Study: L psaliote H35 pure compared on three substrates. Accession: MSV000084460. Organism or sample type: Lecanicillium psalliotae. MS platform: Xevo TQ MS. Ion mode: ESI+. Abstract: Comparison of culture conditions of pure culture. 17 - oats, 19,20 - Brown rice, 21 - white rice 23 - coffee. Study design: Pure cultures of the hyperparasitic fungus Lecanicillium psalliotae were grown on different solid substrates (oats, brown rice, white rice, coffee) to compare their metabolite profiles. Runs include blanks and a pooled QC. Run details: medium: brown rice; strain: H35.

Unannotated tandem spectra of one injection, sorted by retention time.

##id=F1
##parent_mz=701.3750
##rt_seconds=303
ProductMz, INTENSITY
701.3687, 100
109.0640, 8
337.2724, 6
685.2569, 5
685.4647, 5
683.4311, 5
682.3384, 5
422.1002, 5
685.3898, 5
561.1363, 4
584.2060, 4
604.2170, 4
279.1060, 4
571.3182, 4
670.3013, 4
183.1090, 3
684.4822, 3
428.1232, 3
420.2066, 3
670.4697, 3
684.4136, 3
278.2312, 3

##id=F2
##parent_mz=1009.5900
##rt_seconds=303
ProductMz, INTENSITY
1007.5367, 100
337.2738, 77
473.1607, 53

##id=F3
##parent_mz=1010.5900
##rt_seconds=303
ProductMz, INTENSITY
1008.5366, 100
337.2736, 55
473.1603, 33

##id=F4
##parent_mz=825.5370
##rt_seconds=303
ProductMz, INTENSITY
498.3796, 100
725.4584, 69
480.3683, 31
726.4613, 28
499.3829, 27
782.5060, 18
236.1494, 17
708.4324, 13
783.5077, 8
481.3723, 7
727.4653, 7
709.4383, 6
500.3846, 4
784.5110, 2

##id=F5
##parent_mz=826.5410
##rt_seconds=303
ProductMz, INTENSITY
498.3796, 100
725.4583, 58
480.3685, 39
499.3824, 36
726.4608, 33
236.1497, 31
782.5025, 14
708.4332, 13
481.3742, 10
727.4626, 9
783.5114, 7
709.4340, 7
500.3897, 5
784.5169, 2

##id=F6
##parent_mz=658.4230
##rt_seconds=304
ProductMz, INTENSITY
614.4361, 100
658.4253, 75
185.0987, 67
615.4387, 39
186.1053, 34
230.0957, 29
596.4243, 16
616.4368, 11
640.4144, 8
127.0321, 7
597.4270, 6
187.1041, 4
126.0243, 4
641.4175, 4
231.0988, 3
528.3671, 3
229.0863, 3

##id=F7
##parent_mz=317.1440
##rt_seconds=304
ProductMz, INTENSITY
271.1802, 100
279.0893, 49
299.1687, 43
276.1636, 31
278.0614, 26
258.1769, 25
275.0682, 25
279.1004, 24
274.1265, 22
299.1868, 18
300.1746, 18
272.1894, 18

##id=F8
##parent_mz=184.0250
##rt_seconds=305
ProductMz, INTENSITY
100.9569, 100
124.9999, 89
86.0966, 72
141.9837, 53
102.9547, 23
143.9808, 15
101.9584, 13
98.9849, 11
142.9840, 9
166.0621, 8
104.9554, 8
143.0873, 4
104.1056, 4

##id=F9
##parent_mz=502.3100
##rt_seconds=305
ProductMz, INTENSITY
247.1803, 100
443.2562, 25
248.1832, 17
411.2971, 15
466.3316, 11
484.3384, 8
485.3372, 7
177.1006, 7
444.2569, 5
413.3142, 5
245.1609, 5
176.0957, 4
461.2696, 4
467.3303, 4
412.3037, 4
429.3085, 4
163.0123, 3
86.0964, 3
486.3364, 3
468.3503, 3
463.2849, 3
486.3620, 2

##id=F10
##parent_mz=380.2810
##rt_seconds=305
ProductMz, INTENSITY
362.3031, 100
363.3105, 40
350.3059, 36
320.2977, 14
142.0860, 12
351.3143, 8
302.2848, 7
279.1181, 6
259.2414, 6
235.1560, 6
180.1011, 6
364.3087, 6
186.1127, 5
237.1017, 5
319.2227, 4
265.0974, 4
223.0764, 4
359.6787, 4
279.0965, 3
355.2275, 3
363.2727, 3
351.2944, 3

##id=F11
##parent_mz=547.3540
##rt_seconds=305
ProductMz, INTENSITY
457.3062, 100
531.3420, 24
458.3084, 23
529.3555, 15
429.3105, 14
475.3164, 12
532.3461, 9
291.1691, 6
530.3405, 4
455.3282, 4
430.3145, 3
521.3603, 2
530.3757, 2
473.3358, 2
476.3259, 2

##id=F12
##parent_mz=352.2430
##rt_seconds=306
ProductMz, INTENSITY
280.1161, 100
252.1215, 68
340.3204, 58
283.2645, 46
286.2003, 42
195.0554, 32
196.0582, 30
251.1185, 30
279.1124, 29
277.2127, 21
281.1185, 17
341.3189, 15
278.2190, 15
254.8638, 15
123.1174, 13
238.1059, 12
334.1832, 12
270.1377, 11
253.1236, 11
335.2053, 11
266.1064, 10
282.1245, 10

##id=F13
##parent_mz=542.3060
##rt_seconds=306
ProductMz, INTENSITY
350.1868, 100
279.1130, 28
351.1874, 18
482.3222, 8
251.1202, 7
523.2849, 5
280.1188, 4
483.2540, 3
378.1829, 3
252.1246, 3
483.3301, 3
525.3021, 2
384.1766, 2
425.2850, 2
524.3345, 2

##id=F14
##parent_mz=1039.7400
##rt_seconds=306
ProductMz, INTENSITY
531.2577, 100
532.2612, 32
565.1937, 13
498.3831, 9
682.2786, 6
1008.5020, 6
418.1647, 6
489.1697, 6
563.1918, 6
399.1381, 6
119.0894, 6
1007.5433, 5
1021.4735, 5
1006.3625, 5
248.0912, 5
637.1027, 5
372.1631, 5
458.1883, 5
236.1512, 5
285.1172, 4
1037.5438, 4
700.8652, 4

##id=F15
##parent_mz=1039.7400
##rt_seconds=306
ProductMz, INTENSITY
531.2538, 100
531.2770, 33
532.2607, 23
498.3697, 10
372.1658, 8
639.2205, 8
565.1876, 7
877.4355, 7
573.2563, 5
533.2477, 4
1008.5331, 4
631.1837, 4
563.1965, 4
614.3677, 4
490.1799, 4
184.0171, 4
320.1474, 4
1037.6051, 4
545.2042, 3
990.5364, 3
976.3489, 3
516.2966, 3

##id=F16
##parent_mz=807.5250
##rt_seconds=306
ProductMz, INTENSITY
498.3791, 100
480.3683, 32
499.3823, 27
707.4470, 25
236.1496, 18
709.4621, 15
708.4504, 10
481.3717, 8
710.4643, 5
764.4930, 4
690.4195, 4
500.3842, 4
766.5057, 3
692.4334, 2
765.4962, 2

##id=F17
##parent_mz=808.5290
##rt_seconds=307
ProductMz, INTENSITY
498.3790, 100
480.3683, 36
499.3814, 35
236.1493, 27
707.4479, 24
709.4633, 20
708.4486, 14
481.3732, 12
710.4661, 7
500.3859, 6
690.4193, 5
764.4953, 4
692.4356, 3
766.5051, 3
765.5002, 2

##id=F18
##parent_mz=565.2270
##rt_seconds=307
ProductMz, INTENSITY
372.1688, 100
418.1728, 39
373.1716, 25
400.1628, 15
419.1775, 10
519.1901, 7
319.1055, 6
401.1692, 4
406.3297, 3
547.2389, 2
521.1895, 2
520.1878, 2
350.1878, 2

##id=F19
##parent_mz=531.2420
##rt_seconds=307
ProductMz, INTENSITY
372.1686, 100
418.1755, 98
457.3070, 67
419.1772, 25
458.3078, 22
441.3111, 21
373.1710, 19
475.3225, 19
489.1851, 18
400.1653, 17
429.3119, 13
291.1693, 13
490.1905, 11
319.0999, 11
512.3541, 10
515.3499, 10
335.1572, 10
459.3120, 10
491.1753, 9
471.1645, 7
401.1627, 7
513.2636, 7

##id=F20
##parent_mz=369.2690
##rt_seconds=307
ProductMz, INTENSITY
340.3207, 100
316.2116, 69
283.2627, 62
116.1069, 30
341.3252, 28
123.1171, 21
317.2159, 13
284.2664, 12
327.0786, 10
241.1857, 8
84.0805, 4
331.2252, 4
300.2885, 4
366.3373, 3
81.0696, 3
117.1099, 3
342.3283, 3
318.2197, 2
328.0821, 2
124.1191, 2
142.1229, 2

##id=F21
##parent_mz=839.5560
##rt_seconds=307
ProductMz, INTENSITY
498.3790, 100
725.4581, 73
480.3685, 33
726.4618, 30
499.3815, 27
796.5201, 23
236.1492, 17
708.4304, 14
797.5238, 11
481.3707, 9
727.4622, 8
709.4348, 5
739.4731, 4
500.3861, 4
798.5286, 2
740.4775, 2
237.1528, 2

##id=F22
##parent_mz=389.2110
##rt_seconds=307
ProductMz, INTENSITY
351.1625, 100
349.1503, 99
357.2157, 47
350.1596, 28
372.2584, 25
350.1395, 23
371.2715, 23
373.2904, 22
247.1500, 22
348.0596, 18
315.2053, 18
211.1158, 18
319.2060, 18
213.1262, 16
362.0515, 16
348.1324, 15
265.1557, 15
372.3226, 15
321.2217, 15
329.1406, 14
349.0333, 13
132.0699, 13

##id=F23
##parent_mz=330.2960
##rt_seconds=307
ProductMz, INTENSITY
268.2971, 100
248.1151, 94
291.1036, 61
268.3123, 44
265.0948, 38
197.1316, 31
290.1258, 31
181.0802, 28
315.1584, 28
292.0470, 28
288.2062, 28
293.3086, 27
137.9577, 27
268.1001, 26
313.1844, 24
199.1149, 23
147.0356, 21
215.1085, 21
260.1568, 21
291.0693, 21
252.0881, 20
183.1064, 20

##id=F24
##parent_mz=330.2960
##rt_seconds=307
ProductMz, INTENSITY
268.2992, 100
248.1191, 87
288.2102, 46
173.0966, 27
289.0819, 25
313.1416, 22
135.0787, 21
252.0863, 21
265.1030, 20
311.2103, 19
314.0844, 19
237.0964, 18
243.1358, 18
291.0783, 18
292.0657, 17
290.1377, 17
313.1770, 17
315.1740, 17
315.1519, 16
312.1298, 16
145.1011, 16
247.0307, 16

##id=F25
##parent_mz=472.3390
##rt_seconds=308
ProductMz, INTENSITY
454.3522, 100
236.1492, 83
455.3551, 28
237.1521, 9
456.3576, 4
144.1030, 3

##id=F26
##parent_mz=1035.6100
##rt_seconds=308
ProductMz, INTENSITY
1033.5526, 100
498.3720, 85

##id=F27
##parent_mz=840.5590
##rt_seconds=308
ProductMz, INTENSITY
498.3784, 100
725.4559, 40
480.3676, 34
739.4715, 31
499.3810, 30
236.1490, 29
726.4612, 21
740.4777, 17
796.5184, 17
797.5252, 10
481.3701, 10
708.4281, 9
722.4438, 7
500.3834, 5
727.4604, 4
723.4509, 4
741.4752, 4
709.4286, 4
798.5237, 3
237.1511, 2

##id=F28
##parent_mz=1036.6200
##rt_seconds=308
ProductMz, INTENSITY
520.3393, 100
502.3277, 15
184.0732, 12
104.1072, 7
1034.5538, 3

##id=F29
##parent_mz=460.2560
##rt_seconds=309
ProductMz, INTENSITY
460.2625, 100
445.2940, 54
306.2792, 45
441.3046, 44
443.3153, 42
443.2809, 40
333.1696, 39
165.1612, 39
442.2864, 38
378.2038, 31
422.1142, 29
442.2579, 29
404.0570, 29
263.2350, 28
444.3084, 27
394.6611, 26
391.2734, 26
424.3047, 26
277.1544, 26
362.0343, 25
319.1958, 24
420.1353, 23

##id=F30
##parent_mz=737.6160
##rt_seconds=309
ProductMz, INTENSITY
340.3204, 100
116.1070, 83
721.4871, 22
84.0817, 17
599.5055, 17
481.3560, 13
341.3338, 13
448.1523, 12
703.4484, 12
283.2557, 12
662.5193, 11
142.1246, 11
316.2133, 11
662.5443, 10
341.3183, 9
117.1088, 8
498.3743, 8
274.1184, 8
184.0682, 8
316.2310, 8
719.3722, 7
502.3277, 7

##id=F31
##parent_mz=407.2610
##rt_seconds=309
ProductMz, INTENSITY
279.1131, 100
251.1185, 62
364.2019, 52
297.1210, 15
269.1292, 12
280.1154, 10
195.0557, 10
236.0940, 8
365.2055, 7
224.1086, 7
252.1211, 6
298.1247, 2

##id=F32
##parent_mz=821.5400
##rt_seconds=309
ProductMz, INTENSITY
498.3783, 100
480.3692, 31
499.3808, 26
236.1484, 20
690.4200, 11
481.3695, 8
789.4843, 6
691.4208, 4
500.3856, 3
790.4899, 3
237.1507, 3
791.4960, 3
692.4302, 2
482.3717, 2
707.4462, 2
708.4395, 2

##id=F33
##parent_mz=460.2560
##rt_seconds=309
ProductMz, INTENSITY
441.2991, 100
403.2695, 73
402.0944, 72
427.2996, 71
418.1093, 70
444.3299, 69
333.1765, 66
441.2781, 64
161.1288, 62
401.1532, 61
383.3146, 59
442.2636, 59
431.3054, 58
416.1088, 56
436.1382, 53
421.1672, 53
421.1263, 52
421.1967, 51
183.1091, 49
429.3179, 48
444.2601, 47
405.0983, 46

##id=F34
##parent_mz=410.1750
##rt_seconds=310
ProductMz, INTENSITY
279.1136, 100
251.1186, 60
364.2027, 45
195.0559, 32
280.1161, 19
297.1237, 16
269.1286, 13
365.2053, 11
252.1212, 10
196.0591, 4
298.1265, 3
270.1324, 3
167.0614, 2

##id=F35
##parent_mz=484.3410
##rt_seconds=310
ProductMz, INTENSITY
466.3499, 100
236.1490, 61
452.3490, 29
452.3289, 27
452.3647, 26
467.3647, 25
468.3394, 21
437.2701, 20
455.2795, 20
453.3563, 20
413.3114, 18
419.2529, 13
367.1915, 12
469.3685, 12
466.1245, 11
468.3634, 11
442.2067, 11
311.1588, 10
467.3171, 9
203.1454, 9
425.2793, 9
215.1405, 8

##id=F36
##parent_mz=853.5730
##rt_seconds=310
ProductMz, INTENSITY
498.3781, 100
708.4300, 49
821.5159, 43
480.3684, 29
499.3821, 26
822.5189, 20
709.4335, 20
236.1491, 14
481.3690, 8
739.4734, 7
823.5180, 4
500.3784, 4
710.4314, 4
740.4831, 3
237.1558, 2
722.4478, 2

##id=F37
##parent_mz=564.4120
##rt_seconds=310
ProductMz, INTENSITY
437.2501, 100
315.2351, 83
300.2890, 80
316.2332, 80
380.1621, 74
534.2537, 72
521.2228, 61
282.2818, 57
505.2973, 55
525.2928, 52
252.0500, 51
523.2232, 51
438.2515, 49
546.3434, 43
507.3007, 42
546.3094, 42
377.1919, 40
506.3059, 36
524.2339, 35
437.2778, 34
245.1535, 31
548.3480, 30

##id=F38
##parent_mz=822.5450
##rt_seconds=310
ProductMz, INTENSITY
498.3797, 100
480.3687, 34
499.3822, 32
236.1495, 24
709.4629, 18
707.4482, 17
481.3714, 10
708.4520, 9
710.4656, 6
500.3858, 6
690.4211, 5
692.4355, 4
780.5224, 4
778.5103, 3
691.4255, 3
237.1517, 2

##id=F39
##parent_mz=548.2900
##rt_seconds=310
ProductMz, INTENSITY
457.3051, 100
531.3413, 27
458.3085, 24
291.1701, 20
429.3107, 15
532.3448, 10
475.3158, 5
275.1763, 5
276.1530, 4
533.3029, 4
430.3127, 4
533.3458, 4
277.1481, 3
516.2750, 3
534.2831, 3
459.3114, 3
292.1722, 3
140.1069, 2
197.0916, 2

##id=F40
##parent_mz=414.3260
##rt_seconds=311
ProductMz, INTENSITY
368.3523, 100
174.1120, 41
356.2552, 30
369.3550, 30
396.3455, 25
128.1065, 25
368.3352, 23
355.3403, 12
282.2777, 12
354.3262, 11
333.1505, 10
335.1822, 10
354.3500, 9
398.2637, 9
366.3377, 8
386.3646, 8
334.0244, 8
396.2919, 8
374.0522, 8
385.1738, 7
146.1193, 7

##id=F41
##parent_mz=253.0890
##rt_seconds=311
ProductMz, INTENSITY
211.0871, 100
220.0997, 15
212.0895, 14
235.1233, 11
169.0760, 7
193.0762, 6

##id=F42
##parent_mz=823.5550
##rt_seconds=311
ProductMz, INTENSITY
498.3791, 100
709.4620, 78
499.3814, 56
480.3679, 35
710.4669, 30
236.1488, 29
481.3716, 19
780.5247, 17
692.4369, 16
708.4493, 16
500.3847, 11
781.5295, 7
711.4694, 6
821.5148, 6
693.4435, 5
691.4243, 5
707.4449, 4
237.1534, 4
779.5103, 3
482.3740, 3

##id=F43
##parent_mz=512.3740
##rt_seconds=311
ProductMz, INTENSITY
312.2894, 100
313.2935, 22
255.2313, 13
123.1167, 6
338.3080, 3
314.2964, 3
81.0698, 2
102.0907, 2

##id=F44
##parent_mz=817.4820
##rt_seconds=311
ProductMz, INTENSITY
389.1784, 100
757.4328, 36
617.3204, 36
390.1882, 13
758.4457, 12
757.4633, 11
618.3206, 10
451.2749, 9
69.0727, 8
615.3687, 7
498.3819, 6
636.2854, 6
619.3204, 6
230.1226, 6
772.2523, 6
775.2720, 6
529.2059, 6
786.4910, 6
623.2120, 5
363.9980, 5
304.1812, 5
784.4554, 5

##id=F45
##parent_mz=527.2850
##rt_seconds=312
ProductMz, INTENSITY
393.3165, 100
394.3210, 23
401.2320, 18
269.1886, 10
267.1814, 8
510.3540, 8
309.2205, 7
267.1704, 7
291.2145, 7
268.1763, 5
173.0945, 5
508.3871, 5
511.3470, 5
509.3312, 4
500.3187, 4
483.3246, 4

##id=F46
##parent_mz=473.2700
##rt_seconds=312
ProductMz, INTENSITY
454.3524, 100
236.1492, 57
455.3560, 42
457.3026, 33
291.1692, 30
455.2888, 26
458.3042, 10
237.1522, 9
456.3541, 6
292.1763, 5
456.3115, 5
441.3149, 5
429.3108, 4
144.1035, 4
458.3582, 3
456.2856, 2

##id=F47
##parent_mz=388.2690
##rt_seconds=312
ProductMz, INTENSITY
349.1464, 100
351.1593, 40
388.2725, 28
350.1533, 26
347.1374, 14
282.2800, 8
350.1810, 8
349.1836, 6
317.1703, 5
348.1443, 5
130.1203, 5
319.2121, 4
347.1671, 4
279.1633, 4
348.1650, 3
334.1462, 3
211.1456, 3
363.2654, 3
351.2418, 3
371.3228, 3

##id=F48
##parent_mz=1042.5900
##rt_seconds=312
ProductMz, INTENSITY
1024.5236, 100
1025.4912, 71
912.4604, 64
688.3399, 46
691.3379, 46
1012.5568, 43
1026.5360, 41
913.4509, 40
641.3142, 38
811.1520, 37
643.3464, 34
689.3455, 32
690.3409, 31
513.2783, 30
432.3673, 28
427.1211, 27
1038.3462, 27
994.4899, 25
991.2554, 25
633.2163, 24
339.0996, 23
1023.4786, 23

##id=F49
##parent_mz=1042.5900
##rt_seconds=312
ProductMz, INTENSITY
1025.5089, 100
1024.4991, 70
895.4524, 53
689.3487, 51
924.3665, 39
358.1353, 34
1012.5085, 33
1026.5044, 32
1024.5432, 31
643.3181, 30
912.4730, 30
1022.5069, 30
801.3970, 29
913.2921, 29
431.2328, 29
514.2404, 27
773.7205, 27
584.2783, 27
1000.5936, 26
428.1356, 26
513.2704, 25
361.0931, 25

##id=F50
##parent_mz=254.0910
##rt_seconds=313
ProductMz, INTENSITY
211.0870, 100
220.0996, 26
235.1227, 22
212.0897, 16
169.0757, 10
193.0760, 8
236.1261, 5
221.1028, 4

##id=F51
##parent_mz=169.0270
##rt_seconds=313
ProductMz, INTENSITY
142.0632, 100
127.0570, 94
141.0572, 88
167.0670, 81

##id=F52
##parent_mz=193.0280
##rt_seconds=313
ProductMz, INTENSITY
151.0540, 100
167.0592, 90
140.0489, 79
166.0672, 62
113.9630, 47
165.0703, 29
138.0688, 26
180.0932, 22
179.0845, 21

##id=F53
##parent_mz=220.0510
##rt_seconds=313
ProductMz, INTENSITY
167.0601, 100

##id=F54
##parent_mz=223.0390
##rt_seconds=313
ProductMz, INTENSITY
207.0917, 100
167.0613, 54
195.0885, 25
185.0732, 21
97.9688, 20
206.0878, 20
168.0728, 17
183.0336, 13
196.0960, 13
168.0601, 10
208.0986, 10
181.0773, 10
169.0697, 8
169.1007, 8
195.1153, 8
197.1002, 6
169.0814, 6
209.0693, 6
206.0738, 6
183.1188, 5
211.1079, 5
210.1023, 5

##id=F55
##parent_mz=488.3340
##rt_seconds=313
ProductMz, INTENSITY
428.3353, 100
488.3410, 92
470.3467, 85
447.3043, 80
442.3522, 66
429.3394, 27
410.3254, 21
443.3514, 19
342.2607, 19
448.3137, 18
469.3114, 16
424.3419, 15
471.3657, 15
382.3268, 14
469.2891, 14
296.2593, 13
471.3024, 13
156.1003, 12
471.3423, 11
382.3483, 10
427.3085, 10
434.3110, 9

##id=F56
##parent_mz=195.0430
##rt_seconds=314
ProductMz, INTENSITY
167.0600, 100
140.0495, 99
113.9625, 22
168.0632, 19
179.0867, 17

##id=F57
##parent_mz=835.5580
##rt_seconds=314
ProductMz, INTENSITY
498.3779, 100
690.4199, 54
803.5056, 47
480.3678, 33
499.3826, 28
691.4238, 22
236.1505, 20
804.5060, 19
692.4308, 9
481.3723, 8
805.5100, 8
500.3827, 4
806.5056, 2
237.1513, 2

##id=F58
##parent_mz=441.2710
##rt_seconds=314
ProductMz, INTENSITY
417.3116, 100
423.2890, 73
263.1753, 39
235.1829, 31
405.2801, 27
424.2868, 27
425.3024, 26
401.2758, 21
395.2974, 17
406.2831, 16
297.1826, 15
399.2991, 13
317.1878, 13
315.1971, 12
231.1391, 11
147.1160, 11
299.1631, 11
235.1482, 11
426.3479, 10
247.1839, 10
381.2745, 10
191.1053, 10

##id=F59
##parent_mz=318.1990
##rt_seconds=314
ProductMz, INTENSITY
279.0936, 100
303.2313, 88
277.0356, 88
265.1758, 57
179.1431, 55
318.1988, 45
301.1926, 38
304.2356, 32
279.1223, 29
256.0233, 24
236.9533, 22
263.1707, 22
277.0077, 22
229.0041, 20
279.0367, 20
231.0349, 20
265.1902, 20
277.2337, 19
276.1645, 19
288.1673, 19
157.1046, 18
247.1570, 18

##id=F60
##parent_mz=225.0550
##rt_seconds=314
ProductMz, INTENSITY
207.0900, 100
206.0845, 44
196.1116, 43
209.0891, 22
169.0998, 20
208.0897, 19
168.0676, 19
181.1004, 18
169.0715, 18
196.0955, 16
97.9703, 16
223.0880, 14
183.0323, 14
181.0865, 14
210.1010, 13
169.0800, 12
195.0522, 11
195.0882, 11
209.1335, 11
183.0571, 10
211.1108, 10
209.0712, 9

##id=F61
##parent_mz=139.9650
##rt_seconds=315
ProductMz, INTENSITY
115.0566, 100
98.9607, 53
128.0616, 30
98.9859, 25
87.0298, 18
127.0582, 17
100.9566, 17
113.0364, 14
57.9330, 12
99.9676, 8
114.0444, 5
114.0268, 5
102.0230, 5
129.0742, 4
116.0614, 3

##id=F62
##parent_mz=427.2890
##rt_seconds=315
ProductMz, INTENSITY
368.3536, 100
409.3101, 58
303.1959, 50
285.1855, 47
188.1286, 44
410.3100, 37
410.3618, 32
342.2644, 29
128.1064, 28
369.3572, 27
296.2562, 26
409.2905, 25
324.2538, 19
411.2980, 16
133.0995, 14
132.0644, 12
339.2321, 12
156.1014, 12
286.1854, 11
391.3053, 11
86.0953, 10
385.1868, 10

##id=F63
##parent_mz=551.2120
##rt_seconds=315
ProductMz, INTENSITY
477.1461, 100
395.2710, 72
533.3551, 59
518.2922, 59
509.2894, 57
439.2587, 45
535.3359, 45
364.2033, 41
533.3188, 41
393.1555, 38
534.3419, 37
440.2471, 36
513.2217, 36
536.3144, 36
535.2987, 31
511.2086, 31
182.1108, 30
479.1389, 29
166.0867, 28
533.2493, 28
534.2971, 28
511.2884, 27
